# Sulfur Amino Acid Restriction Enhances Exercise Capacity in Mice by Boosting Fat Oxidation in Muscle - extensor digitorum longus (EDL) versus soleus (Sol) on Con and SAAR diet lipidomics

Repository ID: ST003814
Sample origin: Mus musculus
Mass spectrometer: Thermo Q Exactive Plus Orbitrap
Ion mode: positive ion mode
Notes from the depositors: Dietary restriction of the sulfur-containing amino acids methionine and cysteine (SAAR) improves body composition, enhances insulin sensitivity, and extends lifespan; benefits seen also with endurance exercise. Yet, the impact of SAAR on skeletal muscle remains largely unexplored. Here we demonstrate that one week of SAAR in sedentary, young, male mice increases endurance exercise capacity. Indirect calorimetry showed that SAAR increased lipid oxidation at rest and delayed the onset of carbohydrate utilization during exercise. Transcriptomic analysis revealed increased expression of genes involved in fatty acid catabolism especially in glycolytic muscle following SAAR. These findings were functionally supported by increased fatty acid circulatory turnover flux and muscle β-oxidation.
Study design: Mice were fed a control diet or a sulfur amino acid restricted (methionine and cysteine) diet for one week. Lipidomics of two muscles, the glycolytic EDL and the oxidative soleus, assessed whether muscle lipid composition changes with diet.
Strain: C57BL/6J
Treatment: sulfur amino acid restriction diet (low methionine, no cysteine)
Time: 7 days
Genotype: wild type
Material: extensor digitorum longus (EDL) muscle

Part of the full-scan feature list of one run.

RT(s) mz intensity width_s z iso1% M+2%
489 416.279 3.1e5 10 - - -
489 286.310 2.9e5 13 - - -
489 398.305 2.9e5 10 - - -
489 467.373 2.7e5 15 - - -
489 584.452 2.5e5 73 - - -
489 790.588 2.4e5 35 - - -
489 405.336 2.4e5 42 - - -
489 327.289 2.2e5 31 - - -
489 566.478 2.1e5 49 - - -
489 354.242 2.0e5 6 - - -
490 253.195 1.3e6 14 1 21 -
490 430.258 3.4e5 11 - - -
490 279.174 3.0e5 8 - - -
490 413.232 2.6e5 11 - - -
490 652.381 2.5e5 15 - - -
490 372.289 2.5e5 10 - - -
490 538.447 2.4e5 83 - - -
490 507.329 2.2e5 13 - - -
492 934.529 1.0e6 35 - - -
492 330.214 5.8e5 17 - - -
492 722.447 4.3e5 10 1 39 -
492 676.417 2.7e5 14 1 53 -
492 421.367 2.4e5 14 - - -
492 321.182 2.3e5 13 - - -
493 583.364 1.3e6 10 1 44 -
493 627.390 1.0e6 8 1 43 -
493 597.380 1.0e6 8 1 35 -
493 631.470 9.5e5 14 - - -
493 609.380 7.0e5 8 1 38 -
493 364.321 5.5e5 18 - - -
493 444.368 5.3e5 15 - - -
493 746.562 3.5e5 14 - - -
493 448.340 3.2e5 10 - - -
493 461.341 2.9e5 11 - - -
493 916.518 2.8e5 28 - - -
493 596.356 2.7e5 8 - - -
493 668.413 2.4e5 7 - - -
494 704.436 9.4e5 10 1 40 -
494 351.289 5.2e5 48 1 23 -
494 255.174 5.1e5 24 - - -
494 611.396 3.8e5 8 - - -
494 526.446 3.5e5 106 - - -
494 324.289 3.5e5 18 - - -
494 349.294 3.3e5 10 - - -
494 918.534 2.9e5 44 - - -
494 463.303 2.8e5 11 - - -
494 377.305 2.7e5 62 - - -
494 366.321 2.4e5 7 - - -
494 750.442 2.1e5 6 - - -
496 458.347 1.3e6 13 1 29 -
496 312.362 1.3e6 13 1 26 -
496 297.185 8.7e5 10 - - -
496 265.252 6.3e5 37 - - -
496 554.288 6.2e5 8 - - -
496 702.536 5.5e5 14 1 40 -
496 355.188 4.2e5 10 - - -
496 430.295 2.8e5 8 - - -
496 424.378 2.3e5 31 - - -
496 552.462 2.0e5 97 - - -
497 580.361 1.3e6 13 1 31 -
497 269.190 1.1e6 13 1 24 -
497 380.258 8.4e5 10 1 33 -
497 291.268 6.5e5 14 1 23 -
497 370.214 6.5e5 10 - - -
497 466.425 5.5e5 25 1 26 -
497 322.274 4.0e5 14 - - -
497 492.316 3.1e5 7 - - -
497 594.376 2.9e5 17 - - -
497 406.358 2.1e5 15 - - -
499 729.454 1.8e6 8 1 35 -
499 259.154 1.7e6 8 1 17 -
499 730.567 1.6e6 11 1 40 10
499 827.440 1.5e6 7 1 54 -
499 462.306 9.7e5 11 - - -
499 504.353 8.6e5 10 1 26 -
499 269.138 6.0e5 8 - - -
499 441.188 5.9e5 8 - - -
499 706.453 5.0e5 13 - - -
499 762.457 2.4e5 10 - - -
499 724.499 2.0e5 7 - - -
500 297.159 1.5e6 10 1 20 -
500 420.259 3.0e5 7 - - -
500 532.258 2.5e5 13 - - -
501 379.320 1.6e6 17 1 27 -
501 267.174 1.2e6 8 1 21 -
501 658.510 8.1e5 13 1 38 -
501 399.358 6.6e5 13 1 24 -
501 419.276 2.8e5 17 - - -
501 843.583 2.4e5 10 2 88 -
501 538.314 2.1e5 13 - - -
503 297.242 1.2e6 10 1 19 -
503 414.321 7.4e5 11 - - -
503 475.297 6.4e5 13 1 32 -
503 452.409 5.1e5 18 - - -
503 314.268 3.7e5 10 - - -
503 571.237 3.3e5 8 - - -
503 821.570 2.6e5 8 - - -
503 478.425 2.5e5 15 - - -
503 473.345 2.4e5 8 - - -
503 548.387 2.4e5 7 - - -
